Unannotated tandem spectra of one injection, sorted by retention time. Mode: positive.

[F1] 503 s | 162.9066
Dominant, above 30% of base peak: 143.9706	148.0884	149.9718

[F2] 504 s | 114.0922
Intermediate, 10-30%: 114.0347 | Dominant, above 30% of base peak: 114.0925

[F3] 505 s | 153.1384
Intermediate, 10-30%: 135.0594 | Dominant, above 30% of base peak: 153.1380

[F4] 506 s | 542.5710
Minor, below 10%: 103.0714	228.1171	290.2816	291.2867	298.3453	308.2446	371.2397	373.2824	375.2244	423.2030	463.4052	485.3605	498.2882	540.3640	540.5391 | Intermediate, 10-30%: 173.1499	231.1921 | Dominant, above 30% of base peak: 542.5691

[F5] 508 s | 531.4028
Intermediate, 10-30%: 87.0880	115.0872	116.1222	118.0968	193.1413	231.1961	233.1687	233.1851	349.2615	375.2487	399.9302	483.8719	514.3326 | Dominant, above 30% of base peak: 101.0974	115.1144	117.0930	173.1559	175.1409

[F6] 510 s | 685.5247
Minor, below 10%: 116.0791	118.0943	399.2181	407.2933 | Intermediate, 10-30%: 101.0596	115.0762	135.0950	177.1883	228.1223	233.1800	251.1812	320.2655	377.3020 | Dominant, above 30% of base peak: 193.1231	261.2224	262.2257	319.2644	685.5214

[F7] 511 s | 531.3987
Minor, below 10%: 98.9850	101.0934	107.9624	176.1439	231.2002	259.2520	270.2938 | Intermediate, 10-30%: 99.0791	115.0773	145.1185	233.1783	291.2265	335.0225	349.2581 | Dominant, above 30% of base peak: 115.1118	117.0911	173.1550	175.1324

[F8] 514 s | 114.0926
Intermediate, 10-30%: 96.0804 | Dominant, above 30% of base peak: 114.0927

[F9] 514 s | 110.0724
Intermediate, 10-30%: 98.5113 | Dominant, above 30% of base peak: 110.0716

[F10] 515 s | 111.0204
Dominant, above 30% of base peak: 91.0077	95.9523	111.0239

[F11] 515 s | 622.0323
Minor, below 10%: 81.0317	170.9739	267.9409	269.9370	274.9282	356.7385	361.2314	434.7337	436.9508	456.9821	504.9395	605.5346	620.0637	620.3727 | Intermediate, 10-30%: 157.1229	291.9428	558.0440 | Dominant, above 30% of base peak: 622.0327

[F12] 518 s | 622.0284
Minor, below 10%: 117.0896	177.1180	189.9709	228.1554	258.1477	269.9435	285.9580	317.2140	475.9952	477.9844	504.9730	539.9933	619.4917	619.9155	620.3890 | Intermediate, 10-30%: 393.9697	415.0058 | Dominant, above 30% of base peak: 622.0275

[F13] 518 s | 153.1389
Minor, below 10%: 94.1329 | Intermediate, 10-30%: 135.0945 | Dominant, above 30% of base peak: 111.0979	153.1355

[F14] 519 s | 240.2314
Dominant, above 30% of base peak: 197.9314	240.2294

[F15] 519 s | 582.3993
Minor, below 10%: 81.0376	115.1124	173.1530	177.0626	231.1917	231.2509	236.1266	300.0591	330.7368	445.2714	541.4167	571.9176	572.9095	578.6726	579.9380	580.6644 | Intermediate, 10-30%: 579.6641 | Dominant, above 30% of base peak: 582.4009

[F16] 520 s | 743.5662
Intermediate, 10-30%: 117.0915	127.1507	135.0785	175.1318	193.1214	214.1342	251.1859	262.2343	301.2570	377.3009	435.3430	493.3913	541.3767	592.3284	704.2409	743.5607 | Dominant, above 30% of base peak: 261.2222	319.2630

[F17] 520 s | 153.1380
Minor, below 10%: 88.9405 | Dominant, above 30% of base peak: 153.1388

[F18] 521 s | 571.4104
Minor, below 10%: 233.1746	244.1664	289.2360 | Intermediate, 10-30%: 81.0318	99.0801	116.1171	117.0899	174.1543	175.1315	231.1931	243.1765	311.2230	369.2591	485.3393	543.3857 | Dominant, above 30% of base peak: 115.1126	173.1538	214.1537

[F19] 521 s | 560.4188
Intermediate, 10-30%: 99.0825	118.0962	173.1830	175.1615	176.1481	228.1195	291.2306	293.1827	349.2581	377.0795	417.2388	558.4592	560.4136 | Dominant, above 30% of base peak: 115.1118	117.0927	173.1531	175.1326	233.1750

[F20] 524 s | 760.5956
Intermediate, 10-30%: 87.0447	101.0999	115.0778	233.1778	233.2084	250.1364	262.2258	272.7115	335.2370	434.7385	461.2572	671.7060	743.5593 | Dominant, above 30% of base peak: 209.1377	261.2234	677.4788	744.5797	760.6015

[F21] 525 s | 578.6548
Minor, below 10%: 81.0371	115.1116	138.1059	175.1338	196.1373	243.1845	253.1940	298.3428	311.2090	326.3917	359.7235	375.1894	414.9642	450.0717	491.8290	533.2294	562.6039 | Dominant, above 30% of base peak: 578.6584

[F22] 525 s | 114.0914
Minor, below 10%: 114.0307 | Intermediate, 10-30%: 113.0704 | Dominant, above 30% of base peak: 114.0932

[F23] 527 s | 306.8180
Minor, below 10%: 191.0821 | Intermediate, 10-30%: 80.9492	107.9706	138.9055	140.0699	191.0259	233.1801	305.1318	305.2929 | Dominant, above 30% of base peak: 305.1612

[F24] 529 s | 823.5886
Minor, below 10%: 115.0729	117.0934	175.1287	175.1580	186.1048	219.1645	228.1195	272.1762	399.0016	442.8113	445.2708	480.8106	559.5172	589.3776	738.5206	820.6386	821.5805 | Dominant, above 30% of base peak: 823.5896

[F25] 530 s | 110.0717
Intermediate, 10-30%: 110.0588 | Dominant, above 30% of base peak: 109.0779	110.0728

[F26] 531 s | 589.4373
Intermediate, 10-30%: 99.0806	100.0793	101.0973	115.0771	118.0966	119.0950	174.1549	231.1966	291.2138	349.2693	433.2906	535.3982 | Dominant, above 30% of base peak: 115.1123	117.0911	173.1525	175.1345	233.1766	587.5469

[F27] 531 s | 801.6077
Minor, below 10%: 118.0944	175.1368	177.1271	232.2000	447.3047	497.3931	612.4249	618.9860	632.3546	758.9962 | Intermediate, 10-30%: 307.2089	320.2657	377.3282	407.2952	559.5074	801.6007 | Dominant, above 30% of base peak: 261.2203	319.2615

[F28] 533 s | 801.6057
Intermediate, 10-30%: 228.1156	233.1741	251.1646	288.1214	291.9714	367.2428	371.2392	377.3049	378.3039	565.0651	647.9277 | Dominant, above 30% of base peak: 175.1286	261.2201	262.2287	291.2097	309.2122	319.2667	801.6018

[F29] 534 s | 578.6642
Minor, below 10%: 169.0881	206.1358	229.1283	296.1413	297.2553	321.9373	326.3734	327.3820	331.0704	382.1096	400.9777	410.8840	475.7090	575.4202	576.4200	576.5072 | Intermediate, 10-30%: 101.0732 | Dominant, above 30% of base peak: 578.6586

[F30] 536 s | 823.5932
Minor, below 10%: 103.0788	113.0595	115.0755	228.1254	389.2699	495.3250	563.3786	585.2170	601.5118	613.9987	641.8983	655.6373	662.4502	737.4692	738.4838	738.5207	821.5273 | Dominant, above 30% of base peak: 823.5903

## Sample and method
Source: Homo sapiens
Acquired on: maXis
Preparation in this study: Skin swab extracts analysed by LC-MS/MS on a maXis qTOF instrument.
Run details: material: skin swab extract
Title: skin swabs
